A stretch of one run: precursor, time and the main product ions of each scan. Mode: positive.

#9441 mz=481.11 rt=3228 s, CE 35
<x>438.08 439.37 440.10 440.98 455.67 456.92 457.66</x>
<intensity>35.7 23.1 100.0 12.8 4.8 6.2 12.1</intensity>

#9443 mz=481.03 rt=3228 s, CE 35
<x>438.08 439.38 440.03 440.99 455.57 456.84 457.62</x>
<intensity>45.4 21.6 100.0 15.0 6.7 5.5 12.5</intensity>

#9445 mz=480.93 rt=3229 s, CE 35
<x>437.96 439.23 440.00 440.97 455.61 456.79 457.56 458.53</x>
<intensity>33.4 20.7 100.0 18.0 5.8 4.9 15.1 2.3</intensity>

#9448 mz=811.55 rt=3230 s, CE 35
<x>308.29 438.02 456.23 538.23 555.45 665.85 666.55 680.08 681.12 682.12 722.63 723.62 727.71 728.49 736.37 737.03 738.02 780.56 788.14 789.08 792.86 793.53 794.50 795.44 801.77 802.54</x>
<intensity>5.0 9.1 4.0 4.0 2.1 9.2 11.8 65.9 15.4 2.3 18.1 3.3 7.0 2.4 100.0 92.5 10.8 3.5 25.5 8.6 4.6 11.0 2.7 2.3 19.7 4.0</intensity>

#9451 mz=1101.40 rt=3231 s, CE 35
<x>339.14 485.31 486.27 504.26 514.38 536.26 598.39 607.28 632.38 647.29 648.40 665.29 666.23 745.31 834.36 859.41 891.62 892.44 970.48 988.51 1043.43 1044.43 1083.55 1084.65</x>
<intensity>4.9 11.5 8.5 3.4 2.2 3.2 2.9 8.4 4.0 21.9 3.5 100.0 10.0 3.3 4.7 3.1 5.7 12.0 3.2 2.7 38.3 2.4 25.9 8.2</intensity>

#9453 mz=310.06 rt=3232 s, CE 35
<x>175.02 177.02 180.32 196.92 202.09 202.97 203.96 208.07 209.03 210.16 211.09 217.50 225.10 235.14 240.09 244.07 245.06 246.04 247.04 253.20 255.13 266.03 267.08 267.93 268.91 281.18 282.03 283.05 293.24</x>
<intensity>3.5 8.9 2.0 4.1 14.0 4.0 23.3 5.8 9.5 5.7 3.2 2.1 4.9 4.7 2.4 39.2 26.1 67.5 18.6 2.4 3.6 2.2 10.8 65.0 9.2 17.5 100.0 11.7 2.5</intensity>

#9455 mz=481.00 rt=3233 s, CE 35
<x>437.97 438.96 439.95 440.93 456.94 457.71 458.73</x>
<intensity>4.0 10.1 100.0 17.1 7.2 10.3 2.0</intensity>

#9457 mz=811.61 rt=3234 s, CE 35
<x>308.30 437.97 666.01 667.11 671.26 679.78 680.42 681.62 722.67 723.50 727.62 736.59 737.51 788.09 789.11 793.28 794.09 801.80</x>
<intensity>3.3 7.1 9.4 2.7 3.5 16.1 20.9 5.1 10.0 3.3 2.9 100.0 21.1 13.0 3.9 2.5 2.8 12.1</intensity>

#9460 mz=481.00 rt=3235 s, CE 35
<x>439.23 439.99 441.06 456.15 456.88 457.63</x>
<intensity>17.8 100.0 16.1 3.0 2.4 15.9</intensity>

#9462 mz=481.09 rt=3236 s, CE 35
<x>438.01 439.20 439.99 440.98 456.57 457.57 458.74</x>
<intensity>2.2 16.7 100.0 15.3 4.5 15.3 2.2</intensity>

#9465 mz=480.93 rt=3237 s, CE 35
<x>437.99 439.17 440.01 441.00 455.46 456.68 457.57</x>
<intensity>23.8 17.9 100.0 20.4 4.4 4.6 14.2</intensity>

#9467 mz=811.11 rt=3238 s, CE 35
<x>308.28 437.95 439.32 456.27 479.04 532.02 609.43 665.96 666.96 668.10 679.73 680.58 681.41 715.01 722.37 723.05 724.26 727.40 728.50 729.45 736.37 737.15 738.61 781.79 788.33 789.11 792.53 793.73 794.44 802.10</x>
<intensity>3.4 9.1 5.8 7.4 2.0 2.8 3.2 14.6 5.8 3.8 46.6 41.0 4.8 2.1 8.2 6.7 2.7 7.5 5.1 2.2 85.9 100.0 3.1 2.3 23.4 3.3 3.4 14.4 5.3 6.2</intensity>

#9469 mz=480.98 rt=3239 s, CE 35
<x>438.05 439.20 440.00 440.98 456.67 457.58</x>
<intensity>3.7 16.4 100.0 16.2 4.5 13.9</intensity>

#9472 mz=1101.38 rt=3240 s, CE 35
<x>339.32 391.35 485.31 486.27 504.34 514.36 536.29 598.33 607.27 632.33 647.28 648.31 665.28 666.28 745.32 834.32 859.36 891.33 892.34 970.55 988.42 1043.37 1083.51 1084.56</x>
<intensity>5.6 2.6 13.2 8.8 3.9 2.8 3.3 2.4 11.2 4.9 21.2 3.3 100.0 9.6 4.0 4.1 4.8 6.3 15.2 2.4 2.9 38.1 22.4 7.4</intensity>

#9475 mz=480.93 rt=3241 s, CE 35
<x>438.10 439.39 440.04 441.02 455.63 456.79 457.58</x>
<intensity>67.9 22.4 100.0 11.0 9.3 4.0 13.6</intensity>

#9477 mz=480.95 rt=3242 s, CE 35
<x>438.14 439.35 440.07 440.98 455.63 457.39</x>
<intensity>50.2 19.8 100.0 12.2 5.9 15.4</intensity>

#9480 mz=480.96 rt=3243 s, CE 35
<x>437.97 439.21 440.01 441.06 455.44 456.53 457.45</x>
<intensity>10.9 20.6 100.0 18.4 2.8 2.5 15.3</intensity>

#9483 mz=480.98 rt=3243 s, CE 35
<x>438.04 439.06 440.02 440.97 455.41 456.79 457.62</x>
<intensity>16.3 11.5 100.0 17.1 3.3 5.4 12.8</intensity>

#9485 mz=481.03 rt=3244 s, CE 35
<x>438.03 439.20 440.01 440.98 455.68 456.81 457.60 458.62</x>
<intensity>31.5 17.3 100.0 15.1 5.3 3.8 14.4 2.1</intensity>

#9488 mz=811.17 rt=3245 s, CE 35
<x>438.03 456.25 538.26 666.06 667.07 680.08 681.08 722.41 723.12 727.84 728.65 736.60 737.50 738.46 788.12 789.29 793.14 794.02 801.71</x>
<intensity>6.9 2.4 2.5 11.3 2.4 46.6 8.0 6.5 6.5 2.5 3.1 100.0 18.2 2.4 20.3 3.9 5.2 3.3 7.7</intensity>

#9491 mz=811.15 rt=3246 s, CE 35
<x>308.30 438.04 439.13 456.29 532.09 555.30 626.35 666.10 667.18 680.08 680.93 681.63 722.64 723.52 728.03 736.41 737.01 738.11 788.12 789.13 792.81 793.59 794.65 801.80</x>
<intensity>4.5 9.7 2.6 2.3 2.1 3.3 2.0 14.3 2.7 66.3 10.2 3.8 17.3 4.2 8.2 100.0 82.9 11.7 29.1 6.4 4.5 11.6 3.9 10.2</intensity>

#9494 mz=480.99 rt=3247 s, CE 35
<x>438.18 439.42 440.11 441.00 455.59 456.72 457.50</x>
<intensity>51.9 22.9 100.0 9.6 6.9 3.8 13.4</intensity>

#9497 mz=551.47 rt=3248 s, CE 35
<x>180.09 183.22 185.23 210.19 211.09 243.16 309.15 324.28 325.30 381.00 389.90 412.18 422.28 437.50 438.39 446.68 468.89 470.02 485.49 486.29 494.80 495.42 499.65 500.28 536.27 542.34 543.03</x>
<intensity>2.5 2.4 5.7 12.0 7.0 7.0 2.3 100.0 14.8 2.2 8.7 4.9 2.5 3.2 25.6 2.2 3.2 2.5 5.8 2.1 16.1 12.6 2.2 3.4 3.6 6.4 3.3</intensity>

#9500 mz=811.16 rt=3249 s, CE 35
<x>308.21 437.95 665.85 666.60 679.79 680.53 681.52 722.30 723.18 727.75 728.56 736.60 737.53 787.73 788.49 793.15 793.95 801.83</x>
<intensity>3.6 8.7 5.3 7.9 19.4 27.1 4.0 5.6 7.4 4.6 2.8 100.0 20.0 6.2 12.8 4.0 5.5 8.4</intensity>

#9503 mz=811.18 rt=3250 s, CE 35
<x>308.28 438.10 555.53 609.25 666.15 671.44 680.03 680.83 681.54 714.80 722.54 723.47 727.95 736.57 737.44 738.12 788.01 788.83 789.60 792.95 793.72 794.62 801.73 802.55</x>
<intensity>2.8 5.6 2.7 3.0 9.6 2.4 41.8 11.7 3.9 2.3 16.4 4.0 13.2 100.0 22.0 2.8 14.6 4.0 7.9 4.0 8.3 2.9 5.9 2.9</intensity>

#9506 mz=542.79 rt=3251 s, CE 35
<x>324.27 341.25 405.54 412.46 430.15 437.34 437.99 454.68 455.54 456.23 457.32 458.18 468.99 475.79 482.69 486.64 489.81 491.87 492.74 493.96 497.55 498.39 499.47 500.63 509.64 510.43 519.82 520.46 525.18 526.15 526.86 528.17 528.91 529.79 530.43 533.91</x>
<intensity>6.9 3.7 2.2 3.0 3.4 7.5 2.2 2.5 3.1 4.5 5.2 2.3 2.2 6.1 10.6 4.2 6.3 100.0 4.4 2.4 2.4 19.6 8.0 5.3 7.7 56.4 3.3 4.3 4.8 29.6 18.1 4.3 6.3 2.2 10.6 4.6</intensity>

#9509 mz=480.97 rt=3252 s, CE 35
<x>438.03 439.34 440.04 440.99 457.42 458.66</x>
<intensity>9.2 22.3 100.0 19.4 18.8 2.4</intensity>

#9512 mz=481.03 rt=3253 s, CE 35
<x>438.04 439.05 440.01 441.02 457.35 458.72</x>
<intensity>3.0 13.3 100.0 16.1 18.0 2.2</intensity>

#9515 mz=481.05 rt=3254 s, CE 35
<x>439.20 440.02 441.09 456.67 457.54 458.67</x>
<intensity>19.7 100.0 16.9 3.6 15.0 2.4</intensity>

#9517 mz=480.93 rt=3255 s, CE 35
<x>438.13 439.07 440.03 440.99 455.59 456.80 457.57</x>
<intensity>58.9 11.0 100.0 11.7 8.2 3.7 11.4</intensity>

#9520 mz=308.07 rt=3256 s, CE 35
<x>175.04 180.02 202.02 203.04 208.12 209.19 216.02 223.08 237.98 244.03 245.03 246.11 264.77 265.93 266.87 267.92 279.99 281.05 284.97</x>
<intensity>7.8 4.2 32.6 2.8 7.1 10.7 2.5 3.0 2.7 97.3 25.0 2.7 2.1 74.2 16.4 2.4 100.0 11.6 2.3</intensity>

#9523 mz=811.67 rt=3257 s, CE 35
<x>308.35 407.28 438.10 439.21 456.21 483.95 555.40 556.36 566.40 609.49 658.28 665.73 666.45 680.13 680.96 681.78 691.90 722.63 723.56 727.66 728.96 736.39 737.07 738.64 766.97 788.01 789.07 790.27 792.72 793.59 794.79 801.86 802.68</x>
<intensity>2.8 2.2 7.9 3.5 2.2 2.1 3.7 2.2 2.1 3.1 2.6 13.9 5.5 62.8 16.2 5.2 2.1 15.6 4.5 3.2 2.3 88.6 100.0 3.9 2.3 26.1 8.8 3.5 2.7 11.8 3.1 27.2 6.7</intensity>

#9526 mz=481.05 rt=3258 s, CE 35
<x>438.97 439.93 440.93 456.65 457.51 458.52</x>
<intensity>10.5 100.0 17.3 2.7 14.4 2.4</intensity>

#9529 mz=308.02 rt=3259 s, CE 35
<x>174.96 180.11 201.99 203.02 208.12 209.16 216.13 222.94 238.07 244.03 245.06 265.90 266.87 280.06 281.14</x>
<intensity>11.7 3.3 35.4 3.3 7.9 10.3 2.8 2.6 3.6 91.4 27.6 65.8 12.5 100.0 11.4</intensity>

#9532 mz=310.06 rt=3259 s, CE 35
<x>175.08 176.94 180.15 182.16 197.01 202.08 203.14 204.03 208.07 209.06 210.03 211.14 224.97 235.13 237.16 239.98 244.08 245.09 246.07 247.07 253.34 255.07 266.05 266.96 267.96 268.91 280.03 281.19 282.02 283.08 293.14</x>
<intensity>4.5 9.9 2.3 2.3 6.1 16.7 4.7 26.0 6.3 10.4 3.9 4.2 2.2 5.7 2.1 3.8 36.7 24.0 77.1 18.4 2.8 3.6 2.8 8.8 71.9 11.4 2.3 18.8 100.0 13.4 4.0</intensity>

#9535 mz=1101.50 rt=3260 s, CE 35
<x>339.17 391.26 485.35 486.27 504.22 514.28 536.31 598.38 607.35 632.31 647.33 648.42 665.28 666.25 745.27 834.35 859.34 891.39 892.38 893.37 970.39 988.50 1043.40 1044.44 1083.58 1084.56</x>
<intensity>5.1 3.2 10.7 8.7 3.9 2.8 2.5 2.1 9.9 4.8 20.6 6.4 100.0 17.6 3.2 3.3 4.2 5.3 13.2 2.2 2.1 2.8 37.8 4.9 22.8 7.9</intensity>

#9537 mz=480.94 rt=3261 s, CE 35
<x>438.13 439.08 440.07 440.97 455.52 456.80 457.59</x>
<intensity>56.5 10.9 100.0 10.4 8.2 3.5 10.9</intensity>

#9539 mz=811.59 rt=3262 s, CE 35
<x>308.25 438.04 456.32 666.10 680.04 680.99 722.37 723.16 727.77 728.58 736.58 737.52 788.06 789.06 792.92 793.65 801.72 802.58</x>
<intensity>2.5 7.4 2.3 8.5 34.1 9.1 6.2 4.7 3.8 2.4 100.0 20.8 20.3 7.3 3.7 4.1 13.6 3.6</intensity>

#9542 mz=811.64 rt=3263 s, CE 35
<x>343.97 437.96 456.25 666.09 666.93 679.81 680.41 681.06 722.33 723.03 727.63 736.53 737.47 787.76 788.47 789.49 793.25 794.16 801.81 802.49</x>
<intensity>2.1 9.6 2.3 9.1 3.1 22.5 22.1 9.3 8.0 6.0 3.2 100.0 28.9 10.7 12.6 2.5 6.9 3.7 13.1 4.5</intensity>

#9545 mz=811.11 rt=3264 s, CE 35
<x>437.94 538.42 665.98 666.96 679.78 680.48 722.34 723.02 727.61 736.60 737.48 788.14 788.97 793.18 793.94 801.66</x>
<intensity>9.5 3.0 11.1 4.6 18.6 27.9 4.4 10.3 4.0 100.0 17.7 14.8 5.3 5.8 4.8 6.2</intensity>

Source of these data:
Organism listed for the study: Lotus japonicus
Mass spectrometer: LTQ-FT (Thermo Fisher Scientific)
Sample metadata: organism: Lotus japonicus; tissue: leaf; ecotype: B-129
Project: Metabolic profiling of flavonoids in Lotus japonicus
